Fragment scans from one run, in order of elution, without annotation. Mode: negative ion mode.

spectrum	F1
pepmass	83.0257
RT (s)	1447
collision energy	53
{51.019, 923}
{51.791, 851}
{58.433, 970}
{75.922, 909}
{83.026, 10000}
END

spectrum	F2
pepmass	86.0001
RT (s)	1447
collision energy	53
{50.954, 1956}
{67.451, 2615}
{71.941, 2734}
{86.000, 10000}
END

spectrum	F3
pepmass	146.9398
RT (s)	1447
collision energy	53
{61.988, 10000}
END

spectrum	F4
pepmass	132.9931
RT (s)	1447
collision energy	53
{53.893, 1053}
{68.996, 10000}
{70.947, 1287}
{91.990, 1797}
{112.987, 1720}
END

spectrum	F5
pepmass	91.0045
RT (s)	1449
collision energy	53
{58.957, 7817}
{58.994, 7051}
{69.016, 9302}
{69.229, 9810}
{73.722, 10000}
{75.439, 7998}
END

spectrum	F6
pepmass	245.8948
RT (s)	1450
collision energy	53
{61.988, 10000}
END

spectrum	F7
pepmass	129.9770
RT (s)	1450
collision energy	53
{61.988, 10000}
END

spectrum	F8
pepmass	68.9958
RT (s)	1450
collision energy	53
{50.505, 8390}
{51.189, 10000}
{53.395, 9705}
{55.322, 8260}
END

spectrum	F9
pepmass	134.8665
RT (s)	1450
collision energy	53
{61.114, 577}
{70.501, 536}
{96.320, 624}
{102.401, 604}
{134.867, 10000}
END

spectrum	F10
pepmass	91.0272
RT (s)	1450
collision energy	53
{59.909, 7280}
{59.985, 10000}
{73.073, 7695}
{81.917, 8101}
END

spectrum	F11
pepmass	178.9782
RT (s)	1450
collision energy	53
{84.991, 10000}
{91.991, 1133}
{137.089, 1014}
{142.085, 962}
END

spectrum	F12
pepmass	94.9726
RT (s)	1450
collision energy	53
{51.661, 8047}
{54.972, 8145}
{57.007, 9312}
{58.508, 9844}
{60.400, 9263}
{61.758, 9819}
{76.740, 10000}
END

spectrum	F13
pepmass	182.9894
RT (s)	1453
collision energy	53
{68.996, 10000}
{112.987, 2583}
END

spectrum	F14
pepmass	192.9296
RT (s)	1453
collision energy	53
{50.049, 1427}
{61.988, 1869}
{75.057, 1476}
{75.999, 1709}
{86.897, 1744}
{89.927, 6167}
{90.934, 10000}
{91.988, 1609}
{91.993, 2477}
{92.029, 1759}
{119.121, 1697}
{138.913, 1621}
END

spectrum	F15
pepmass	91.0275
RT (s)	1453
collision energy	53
{63.930, 9243}
{77.198, 10000}
{88.796, 9360}
END

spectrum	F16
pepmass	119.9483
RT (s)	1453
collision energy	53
{61.988, 10000}
{91.036, 726}
{91.991, 773}
{96.123, 539}
{116.918, 580}
END

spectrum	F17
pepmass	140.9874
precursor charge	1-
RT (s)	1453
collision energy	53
{54.698, 10000}
{57.976, 9209}
{60.121, 8984}
{73.665, 9497}
END

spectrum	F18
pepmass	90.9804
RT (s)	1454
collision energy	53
{59.985, 10000}
{78.290, 8916}
{84.032, 9365}
END

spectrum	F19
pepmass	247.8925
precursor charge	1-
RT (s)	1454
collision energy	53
{61.988, 10000}
{63.993, 634}
{70.911, 608}
{91.989, 1460}
{91.994, 878}
{177.820, 685}
END

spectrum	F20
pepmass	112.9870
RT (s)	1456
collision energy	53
{68.996, 10000}
{112.987, 348}
END

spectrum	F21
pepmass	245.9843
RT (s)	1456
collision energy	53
{61.988, 10000}
END

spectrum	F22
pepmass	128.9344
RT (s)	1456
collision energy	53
{50.338, 677}
{55.771, 720}
{68.981, 795}
{72.136, 808}
{84.944, 10000}
{100.972, 863}
{121.442, 824}
END

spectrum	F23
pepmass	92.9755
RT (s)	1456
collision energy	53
{56.401, 5918}
{65.015, 10000}
{65.724, 5425}
{65.728, 6176}
{80.609, 6267}
{88.801, 8165}
{92.976, 9549}
END

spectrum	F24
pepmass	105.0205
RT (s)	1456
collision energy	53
{58.200, 893}
{59.014, 10000}
{60.470, 851}
{61.565, 933}
END

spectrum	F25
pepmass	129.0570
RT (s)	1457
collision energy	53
{52.977, 1140}
{61.988, 1458}
{84.944, 10000}
{91.989, 1395}
{115.002, 1089}
END

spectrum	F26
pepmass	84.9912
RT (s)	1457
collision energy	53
{59.731, 1782}
{72.479, 1862}
{75.884, 1927}
{84.991, 10000}
END

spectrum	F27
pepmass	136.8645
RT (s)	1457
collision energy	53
{60.072, 1425}
{60.087, 1092}
{72.928, 1189}
{93.036, 2239}
{136.864, 10000}
END

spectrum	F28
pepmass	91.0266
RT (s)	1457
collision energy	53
{55.666, 9062}
{59.933, 9199}
{68.783, 10000}
END

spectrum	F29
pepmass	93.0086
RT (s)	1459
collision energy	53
{65.015, 10000}
{72.962, 8652}
{88.566, 8091}
END

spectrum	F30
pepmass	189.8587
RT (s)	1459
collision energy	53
{61.988, 10000}
{91.992, 382}
{143.867, 5273}
{161.877, 3494}
{189.860, 490}
END

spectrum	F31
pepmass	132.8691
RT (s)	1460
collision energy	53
{51.272, 463}
{51.781, 490}
{56.358, 506}
{59.305, 459}
{59.799, 424}
{64.398, 485}
{68.996, 3765}
{91.991, 1228}
{132.869, 10000}
END

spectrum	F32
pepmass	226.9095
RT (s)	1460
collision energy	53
{61.988, 10000}
{89.926, 4736}
{90.935, 3127}
{91.988, 1069}
{133.906, 858}
{135.920, 755}
END

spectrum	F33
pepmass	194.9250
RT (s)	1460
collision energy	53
{91.922, 4480}
{91.990, 7627}
{92.930, 10000}
{98.867, 3994}
{103.057, 3149}
{178.864, 4373}
END

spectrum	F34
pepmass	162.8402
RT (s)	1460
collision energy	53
{61.988, 10000}
{74.108, 2224}
{86.097, 2056}
{87.955, 1937}
{91.990, 2419}
{118.994, 3962}
{141.034, 1976}
{151.174, 2651}
{162.840, 8672}
END

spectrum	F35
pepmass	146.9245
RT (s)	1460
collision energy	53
{61.988, 10000}
END

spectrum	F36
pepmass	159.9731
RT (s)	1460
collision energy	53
{61.988, 10000}
{101.011, 456}
{130.880, 421}
{141.869, 886}
END

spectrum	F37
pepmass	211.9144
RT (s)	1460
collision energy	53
{59.072, 1385}
{61.988, 10000}
{91.922, 3486}
{91.992, 3486}
{147.962, 1527}
{151.104, 1855}
{199.904, 1588}
END

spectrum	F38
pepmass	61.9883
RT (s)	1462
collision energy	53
{61.988, 10000}
END

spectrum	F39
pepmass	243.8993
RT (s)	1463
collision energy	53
{61.988, 10000}
{89.926, 390}
END

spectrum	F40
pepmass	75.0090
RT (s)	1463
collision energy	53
{50.887, 572}
{57.568, 529}
{59.681, 604}
{60.063, 641}
{60.623, 562}
{61.243, 734}
{62.216, 607}
{64.041, 655}
{75.009, 10000}
END

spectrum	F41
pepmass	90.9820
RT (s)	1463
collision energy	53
{51.736, 7490}
{53.956, 6753}
{55.047, 8213}
{70.750, 10000}
{83.510, 7837}
END

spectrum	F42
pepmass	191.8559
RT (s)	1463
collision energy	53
{61.988, 10000}
{86.943, 1414}
{91.097, 1201}
{145.863, 3020}
{163.874, 2683}
END

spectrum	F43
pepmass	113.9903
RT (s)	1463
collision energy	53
{68.996, 9390}
{69.999, 10000}
{91.990, 5366}
{102.928, 3271}
END

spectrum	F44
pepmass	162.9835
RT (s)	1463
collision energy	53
{61.988, 10000}
{66.061, 1987}
{118.994, 3012}
{123.939, 2006}
END

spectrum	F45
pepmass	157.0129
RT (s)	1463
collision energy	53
{51.643, 3813}
{52.410, 4924}
{53.900, 4231}
{56.210, 4092}
{62.771, 4661}
{89.025, 10000}
{98.501, 4502}
END

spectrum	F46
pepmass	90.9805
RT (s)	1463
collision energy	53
{53.858, 7612}
{60.149, 9390}
{62.212, 8408}
{71.571, 9790}
{75.739, 10000}
{86.919, 8672}
END

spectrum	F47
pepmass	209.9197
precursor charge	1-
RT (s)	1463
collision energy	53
{61.988, 10000}
{89.926, 7354}
{91.989, 1666}
{120.933, 1455}
{138.109, 1287}
END

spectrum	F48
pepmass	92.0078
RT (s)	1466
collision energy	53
{56.042, 10000}
{56.989, 9009}
{56.992, 9097}
{58.986, 8037}
END

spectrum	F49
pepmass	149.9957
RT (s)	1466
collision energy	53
{59.666, 5088}
{64.071, 5322}
{65.851, 6509}
{69.287, 5347}
{83.229, 6831}
{86.442, 6147}
{112.630, 6509}
{149.996, 10000}
END

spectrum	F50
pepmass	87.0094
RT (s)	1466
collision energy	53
{51.179, 3777}
{57.089, 4167}
{57.126, 4812}
{59.994, 3428}
{61.586, 3752}
{62.419, 3779}
{87.009, 10000}
END

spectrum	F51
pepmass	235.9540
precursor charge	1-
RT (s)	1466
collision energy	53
{61.988, 10000}
{91.990, 509}
{219.942, 364}
{223.152, 343}
END

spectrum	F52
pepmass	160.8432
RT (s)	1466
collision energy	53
{91.992, 3135}
{107.103, 1925}
{159.135, 1898}
{160.843, 10000}
END

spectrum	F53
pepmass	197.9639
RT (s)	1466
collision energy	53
{61.988, 10000}
{68.996, 1647}
{91.991, 843}
{103.978, 581}
{105.876, 359}
END

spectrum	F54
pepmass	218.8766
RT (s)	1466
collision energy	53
{51.016, 758}
{59.913, 765}
{61.068, 860}
{61.988, 10000}
{68.996, 861}
{91.990, 1636}
{154.949, 6880}
{172.959, 1141}
END

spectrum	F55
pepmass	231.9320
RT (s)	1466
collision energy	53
{61.988, 10000}
{67.474, 1100}
{69.937, 890}
{79.351, 948}
{98.655, 892}
{106.469, 931}
{113.532, 1069}
{206.064, 1299}
END

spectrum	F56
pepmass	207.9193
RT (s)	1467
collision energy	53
{61.988, 10000}
{91.993, 1576}
{93.122, 1019}
{101.096, 881}
END

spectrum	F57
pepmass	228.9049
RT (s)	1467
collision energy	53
{68.996, 10000}
{112.987, 2988}
{182.990, 750}
END

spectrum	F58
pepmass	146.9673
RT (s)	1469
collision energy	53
{61.988, 10000}
END

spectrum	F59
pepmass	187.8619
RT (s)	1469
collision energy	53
{61.988, 10000}
{141.869, 6387}
{159.880, 4207}
{187.862, 630}
END

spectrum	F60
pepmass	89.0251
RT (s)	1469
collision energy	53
{50.921, 285}
{59.006, 345}
{71.295, 361}
{71.309, 330}
{76.777, 323}
{89.025, 10000}
END

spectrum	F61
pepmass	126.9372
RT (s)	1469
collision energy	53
{55.078, 478}
{82.947, 10000}
{96.858, 563}
END

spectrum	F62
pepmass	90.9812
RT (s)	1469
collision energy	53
{50.905, 8052}
{60.283, 7715}
{65.576, 8608}
{86.688, 10000}
END

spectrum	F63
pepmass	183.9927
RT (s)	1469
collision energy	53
{68.996, 10000}
{69.999, 4868}
{91.991, 924}
{112.987, 1017}
{113.990, 1594}
{137.906, 526}
END

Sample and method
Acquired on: Thermo Q Exactive Orbitrap
Study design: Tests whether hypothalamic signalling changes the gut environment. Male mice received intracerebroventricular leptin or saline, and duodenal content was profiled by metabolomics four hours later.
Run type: blank
Study: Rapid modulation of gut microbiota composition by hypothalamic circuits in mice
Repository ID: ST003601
